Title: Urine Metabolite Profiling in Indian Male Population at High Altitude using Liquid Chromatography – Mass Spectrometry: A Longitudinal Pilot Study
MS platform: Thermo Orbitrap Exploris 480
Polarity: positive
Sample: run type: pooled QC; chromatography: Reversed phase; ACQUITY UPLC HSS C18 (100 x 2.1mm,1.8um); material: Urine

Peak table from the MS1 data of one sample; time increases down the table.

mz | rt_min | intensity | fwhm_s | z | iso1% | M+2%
167.0815 | 1.50 | 3.5e6 | 7 | - | - | -
235.0747 | 1.50 | 3.4e6 | 9 | - | - | -
284.0990 | 1.50 | 2.6e6 | 8 | - | - | -
215.1026 | 1.52 | 5.8e6 | 6 | 1 | 15 | -
166.0499 | 1.52 | 4.2e6 | 6 | - | - | -
168.0654 | 1.52 | 4.0e6 | 5 | - | - | -
298.1510 | 1.52 | 2.4e6 | 6 | - | - | -
443.0968 | 1.53 | 7.4e6 | 6 | 1 | 11 | -
179.0372 | 1.53 | 6.4e6 | 5 | - | - | -
149.0267 | 1.53 | 4.8e6 | 10 | - | - | -
495.0739 | 1.53 | 4.2e6 | 5 | - | - | -
347.1926 | 1.53 | 4.2e6 | 6 | 1 | 20 | -
259.0924 | 1.53 | 2.8e6 | 9 | - | - | -
213.1234 | 1.55 | 1.9e7 | 12 | 1 | 11 | -
119.0161 | 1.55 | 1.3e7 | 12 | - | - | -
199.0825 | 1.55 | 1.2e7 | 4 | 1 | 8 | -
171.0876 | 1.55 | 1.1e7 | 4 | - | - | -
104.0706 | 1.55 | 7.7e6 | 96 | - | - | -
255.0976 | 1.55 | 5.3e6 | 11 | - | - | -
484.1486 | 1.55 | 4.8e6 | 9 | 1 | 17 | -
400.0910 | 1.55 | 3.5e6 | 7 | - | - | -
436.1749 | 1.55 | 3.5e6 | 7 | 1 | 21 | -
151.0614 | 1.55 | 3.0e6 | 6 | - | - | -
273.1081 | 1.56 | 1.0e7 | 11 | 1 | 14 | -
226.1551 | 1.56 | 8.5e6 | 8 | 1 | 11 | -
250.0744 | 1.56 | 6.3e6 | 8 | 1 | 13 | 21
175.1207 | 1.56 | 4.2e6 | 11 | - | - | -
246.0973 | 1.56 | 3.7e6 | 8 | - | - | -
647.1432 | 1.56 | 3.5e6 | 6 | 1 | 28 | -
168.0655 | 1.56 | 3.2e6 | 5 | - | - | -
169.0608 | 1.56 | 2.8e6 | 15 | - | - | -
200.1030 | 1.56 | 2.5e6 | 9 | - | - | -
386.1131 | 1.58 | 2.1e7 | 6 | 1 | 18 | -
145.0495 | 1.58 | 1.5e7 | 8 | - | - | -
179.0372 | 1.58 | 8.5e6 | 5 | - | - | -
259.0747 | 1.58 | 3.8e6 | 9 | - | - | -
245.1132 | 1.58 | 3.6e6 | 8 | - | - | -
322.0849 | 1.58 | 3.0e6 | 29 | - | - | -
263.1139 | 1.60 | 8.3e6 | 5 | 1 | 15 | -
283.1401 | 1.60 | 6.0e6 | 7 | 1 | 15 | -
211.1077 | 1.60 | 5.5e6 | 51 | - | - | -
265.0853 | 1.60 | 4.7e6 | 16 | - | - | -
203.1027 | 1.60 | 3.6e6 | 8 | - | - | -
375.2239 | 1.61 | 5.4e6 | 8 | - | - | -
156.1131 | 1.63 | 1.4e7 | 6 | 1 | 8 | -
233.1131 | 1.63 | 7.0e6 | 18 | 1 | 14 | -
137.0596 | 1.63 | 5.3e6 | 3 | - | - | -
314.0917 | 1.63 | 4.1e6 | 7 | - | - | -
195.0764 | 1.65 | 1.5e7 | 6 | 1 | 9 | -
168.0631 | 1.65 | 1.0e7 | 9 | 1 | 8 | -
221.0916 | 1.65 | 9.8e6 | 5 | - | - | -
180.0880 | 1.65 | 7.6e6 | 6 | - | - | -
168.0879 | 1.65 | 6.4e6 | 5 | - | - | -
448.1562 | 1.65 | 4.6e6 | 7 | - | - | -
256.0250 | 1.65 | 3.3e6 | 5 | - | - | -
384.1879 | 1.65 | 3.2e6 | 8 | - | - | -
128.0706 | 1.66 | 1.8e7 | 3 | 1 | 8 | -
154.0862 | 1.66 | 1.5e7 | 6 | 1 | 8 | -
137.0597 | 1.66 | 9.7e6 | 4 | - | - | -
237.0870 | 1.66 | 9.5e6 | 7 | 1 | 13 | -
217.0165 | 1.66 | 9.1e6 | 6 | - | - | -
387.1223 | 1.66 | 5.5e6 | 4 | - | - | -
397.1099 | 1.66 | 5.3e6 | 6 | - | - | -
474.1608 | 1.66 | 2.6e6 | 5 | - | - | -
438.1077 | 1.66 | 2.5e6 | 17 | - | - | -
115.0389 | 1.66 | 2.4e6 | 9 | - | - | -
218.1216 | 1.68 | 1.9e7 | 3 | - | - | -
110.0600 | 1.68 | 1.9e7 | 5 | - | - | -
218.0481 | 1.68 | 1.5e7 | 6 | 1 | 9 | -
160.0967 | 1.68 | 1.1e7 | 3 | 1 | 10 | -
175.0864 | 1.68 | 9.5e6 | 3 | - | - | -
316.0960 | 1.68 | 7.2e6 | 6 | - | - | -
142.0862 | 1.68 | 5.0e6 | 9 | - | - | -
201.0216 | 1.68 | 2.9e6 | 6 | - | - | -
190.0168 | 1.68 | 2.8e6 | 5 | - | - | -
140.0818 | 1.68 | 2.7e6 | 5 | - | - | -
270.0972 | 1.68 | 2.7e6 | 6 | - | - | -
152.0566 | 1.68 | 2.7e6 | 6 | - | - | -
188.1281 | 1.68 | 2.5e6 | 6 | - | - | -
370.1973 | 1.69 | 7.7e6 | 6 | - | - | -
100.0757 | 1.69 | 6.8e6 | 14 | - | - | -
454.1280 | 1.69 | 5.2e6 | 5 | 1 | 20 | -
176.0375 | 1.69 | 2.6e6 | 7 | - | - | -
105.0368 | 1.69 | 2.5e6 | 8 | - | - | -
175.1077 | 1.71 | 2.3e7 | 9 | 1 | 9 | -
157.0971 | 1.71 | 1.7e7 | 11 | 1 | 8 | -
229.1486 | 1.71 | 1.5e7 | 8 | - | - | -
157.0760 | 1.71 | 5.1e6 | 6 | - | - | -
670.2385 | 1.71 | 2.5e6 | 4 | - | - | -
220.0637 | 1.73 | 1.7e7 | 3 | - | - | -
433.2294 | 1.73 | 1.4e7 | 8 | 1 | 23 | -
330.1772 | 1.73 | 7.8e6 | 10 | 1 | 15 | -
158.0600 | 1.73 | 7.0e6 | 7 | - | - | -
264.0900 | 1.73 | 5.8e6 | 17 | - | - | -
129.1022 | 1.73 | 5.5e6 | 9 | - | - | -
457.3021 | 1.74 | 1.8e7 | 5 | 1 | 29 | -
230.1518 | 1.74 | 1.7e7 | 6 | 1 | 6 | -
151.0613 | 1.74 | 1.3e7 | 3 | - | - | -
255.0742 | 1.74 | 1.3e7 | 10 | 1 | 12 | -
270.1560 | 1.74 | 1.2e7 | 6 | - | - | -
